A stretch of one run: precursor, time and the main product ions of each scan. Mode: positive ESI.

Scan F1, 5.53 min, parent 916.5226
M/Z: 162.9552 550.3323 613.5164 621.3096 733.4554 857.4501 873.5451 878.5692 879.5556 879.5859 880.5829 881.5825 890.5754 897.5396 900.5551 901.5539 902.5432 916.5240
height: 0.9 3.1 22.9 1.0 2.9 17.6 3.8 1.6 1.2 0.9 0.7 1.3 3.3 3.5 1.0 2.1 0.7 100.0

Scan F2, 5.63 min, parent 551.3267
M/Z: 121.1002 139.1118 149.0980 157.1272 175.1447 185.1195 203.1280 279.2410 315.2536 327.0796 383.1443 427.3768 439.2018 444.3174 444.4015 444.4312 495.2662 551.3224
height: 1.7 9.6 2.1 1.1 1.1 2.5 70.8 2.2 15.1 13.4 24.0 38.2 71.2 1.5 5.0 1.8 38.3 100.0

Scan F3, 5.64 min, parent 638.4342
M/Z: 88.1139 223.0518 271.2124 279.1205 327.0803 335.1764 383.1390 427.3721 439.2050 453.1233 495.2642 509.1868 551.3252 565.2488 568.3542 609.3813 621.3101 638.4338
height: 3.8 3.2 2.3 3.1 9.1 3.4 18.0 3.7 49.2 3.4 32.9 17.5 90.8 12.4 5.3 27.6 100.0 9.3

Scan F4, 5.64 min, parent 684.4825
M/Z: 119.0864 223.0512 335.1792 383.1485 439.2040 453.1273 495.2632 509.1856 551.3271 565.2502 568.3586 609.3807 621.3093 638.3376 638.4292 667.4400 667.4667 684.4768
height: 8.0 5.0 4.7 7.1 23.9 6.9 17.4 23.4 43.7 17.1 4.5 12.6 100.0 16.3 8.8 4.6 6.4 7.6

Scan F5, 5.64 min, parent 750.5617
M/Z: 125.0022 184.0740 264.2675 516.5170 640.5080 699.5779 717.5915 750.5638
height: 1.4 80.6 1.3 1.5 1.1 16.9 100.0 18.9

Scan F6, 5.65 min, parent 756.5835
M/Z: 184.0737 699.5767 717.5919 750.5659 754.1466
height: 100.0 7.9 52.7 25.6 2.9

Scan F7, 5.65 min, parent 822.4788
M/Z: 184.0741 637.5231 756.5529 780.5558 822.4841
height: 34.7 1.1 3.0 100.0 49.3

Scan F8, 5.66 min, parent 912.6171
M/Z: 184.0725 695.5081 717.4843 727.5583 735.4985 815.4597 830.5689 844.5771 854.5699 858.5057
height: 2.7 2.6 28.7 9.9 1.5 13.0 5.6 8.8 14.1 100.0

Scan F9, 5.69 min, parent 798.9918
M/Z: 184.0719 219.1745 577.5193 599.4924 599.5183 614.5054 621.4823 643.4643 703.5746 704.5764 704.6107 718.5215 718.5810 718.6249 730.5413 762.5078 762.6149 784.5613
height: 11.1 85.7 15.3 5.7 4.6 1.8 100.0 3.2 2.1 5.9 2.1 3.4 5.4 1.8 25.0 69.3 4.5 88.0

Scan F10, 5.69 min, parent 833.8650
M/Z: 184.0733 185.0774 186.0751 219.1745 577.5152 599.4801 599.5049 614.5516 621.4867 649.5181 704.5753 718.5816 730.5356 762.5132 762.6092 784.5622 798.5242 799.5394
height: 28.0 7.6 4.7 44.1 15.8 3.3 7.5 3.6 96.9 11.9 4.9 13.6 27.9 70.9 4.9 100.0 3.4 4.0

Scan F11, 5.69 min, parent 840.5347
M/Z: 184.0735 579.5333 580.5400 621.4860 649.5187 697.5093 698.5109 699.5155 730.5425 762.5060 782.5637 784.5298 784.5670 784.5947 823.5496 833.5822 834.5762 840.5336
height: 10.9 2.4 13.9 13.9 36.2 12.9 8.7 45.2 4.8 12.9 14.5 5.9 4.7 4.3 2.8 40.6 65.0 100.0

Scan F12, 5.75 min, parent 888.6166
M/Z: 184.0733 702.5508 703.5604 792.5533 830.5700 888.6094
height: 13.6 1.2 10.6 42.0 100.0 35.7

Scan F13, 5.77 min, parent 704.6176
M/Z: 86.0979 104.1079 125.0002 166.0625 184.0733 184.8568 184.9624 185.0751 264.2688 503.4996 627.4921 686.5674 702.3347
height: 3.2 1.4 8.5 1.2 100.0 7.6 5.9 49.0 1.0 2.1 1.9 23.1 10.3

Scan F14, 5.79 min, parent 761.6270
M/Z: 184.0734 542.4882 666.4817 685.5618 703.5735 725.5573 761.6232
height: 25.4 4.3 7.0 1.0 100.0 17.3 17.6

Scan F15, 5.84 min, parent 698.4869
M/Z: 119.0872 267.2686 341.3040 413.3262 529.3916 547.3961 577.5197 651.5338 681.4671
height: 1.9 1.2 1.1 2.7 1.5 3.2 52.1 100.0 3.8

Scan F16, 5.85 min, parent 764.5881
M/Z: 184.0736 573.4876 577.5190 579.5242 623.4961 651.5345 681.4741 698.5209 706.5369 714.5141 764.5823
height: 16.8 6.4 5.4 3.5 6.8 10.0 1.0 2.3 100.0 6.3 28.7

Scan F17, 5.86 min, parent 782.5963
M/Z: 184.0736 577.5177 708.5441 749.5338 766.5586 780.0703
height: 100.0 57.8 2.7 2.8 3.3 4.4

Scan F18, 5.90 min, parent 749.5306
M/Z: 184.0742 577.5191 711.6047 729.5882 744.5538 749.5305
height: 56.6 12.5 1.3 55.2 100.0 2.2

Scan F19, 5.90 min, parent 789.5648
M/Z: 184.0745 603.5344 604.5364 647.5037 648.5070 731.5981 756.5557
height: 34.1 2.5 22.9 4.5 66.7 1.6 100.0

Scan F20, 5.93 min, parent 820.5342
M/Z: 184.0743 359.2548 361.2697 362.2473 385.2771 388.2620 436.2616 476.2977 496.3423 605.4855 605.5126 651.5387 732.5544 733.5626 746.4313 746.5198 746.6115 762.6105
height: 75.4 8.3 2.0 6.4 18.0 6.2 4.5 1.9 1.9 4.9 2.8 2.2 100.0 11.6 1.7 55.5 3.3 2.1

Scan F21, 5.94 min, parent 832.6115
M/Z: 184.0737 385.2735 732.5526 733.5538 746.5167 820.5333
height: 100.0 6.6 52.3 6.9 26.9 21.8

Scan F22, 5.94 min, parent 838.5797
M/Z: 184.0742 651.5349 652.5384 653.5441 697.5186 732.5524 746.5228 820.5555 832.5893 835.8724
height: 4.6 7.9 12.8 100.0 46.1 2.6 1.0 1.3 38.1 1.1

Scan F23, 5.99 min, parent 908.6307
M/Z: 184.0738 185.0774 186.0790 207.9982 603.5279 605.5406 627.5321 649.5185 651.5320 723.5314 730.5936 734.5666 794.5742 806.5732 807.5729 808.5836 822.5980 834.5897
height: 37.3 8.1 2.0 3.0 3.5 1.5 1.6 9.0 1.3 28.3 2.2 1.3 5.4 4.3 26.6 4.1 69.6 100.0

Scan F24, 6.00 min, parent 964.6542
M/Z: 184.0740 185.0770 649.5046 723.5342 806.5695 807.5678 807.6071 808.5721 822.6029 834.5263 834.5887 906.5977 908.5307 908.6060 964.6625
height: 8.9 1.9 1.2 11.8 2.3 6.9 1.5 2.4 11.7 5.8 13.4 7.3 6.4 100.0 3.1

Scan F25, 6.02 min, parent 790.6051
M/Z: 146.9833 184.0735 369.3547 404.3879 549.4839 550.2866 565.5222 571.4673 603.5334 604.5399 605.5395 649.5107 695.4605 705.5894 732.5524 754.5339
height: 1.4 24.7 3.2 1.9 3.0 1.2 5.4 11.2 4.7 3.3 16.6 16.8 12.5 100.0 66.2 73.4

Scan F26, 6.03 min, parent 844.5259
M/Z: 623.5034 645.4847 769.4761 785.4481 828.5518 844.5239
height: 3.8 30.2 29.5 3.8 100.0 24.6

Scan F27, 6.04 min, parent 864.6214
M/Z: 184.0734 385.2735 645.4778 723.5309 769.4738 806.5652 828.5475 844.5228
height: 10.5 2.8 1.4 77.8 1.5 100.0 5.5 4.4

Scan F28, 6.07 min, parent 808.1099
M/Z: 86.0986 125.0013 184.0744 185.0773 186.0789 805.0035 805.9960
height: 1.5 3.8 100.0 31.8 10.7 1.6 6.5

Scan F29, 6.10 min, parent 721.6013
M/Z: 184.0735 185.0766 186.0777 187.0807 413.3239 547.3991 557.4874 561.3792 681.4704 698.4980 719.2628
height: 96.3 23.1 13.5 3.6 2.5 4.4 1.8 2.0 100.0 43.2 2.3

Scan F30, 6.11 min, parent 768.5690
M/Z: 125.0002 184.0738 625.5052 627.5179 732.5538 754.5385
height: 2.5 75.4 1.8 5.2 100.0 1.9

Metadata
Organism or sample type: Mus musculus
Sample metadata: time: 1 year old; method: QTOF positive mode; sex: male; material: retinal tissue
Dataset: Metabolomics Workbench ST000681 - GNPS - Retinal tissue knockout to study efflux of cholesterol (AGCA1/G1 double KO - TY and LysM cre)
Keywords: Metabolomics Workbench, ST000681, MS analysis
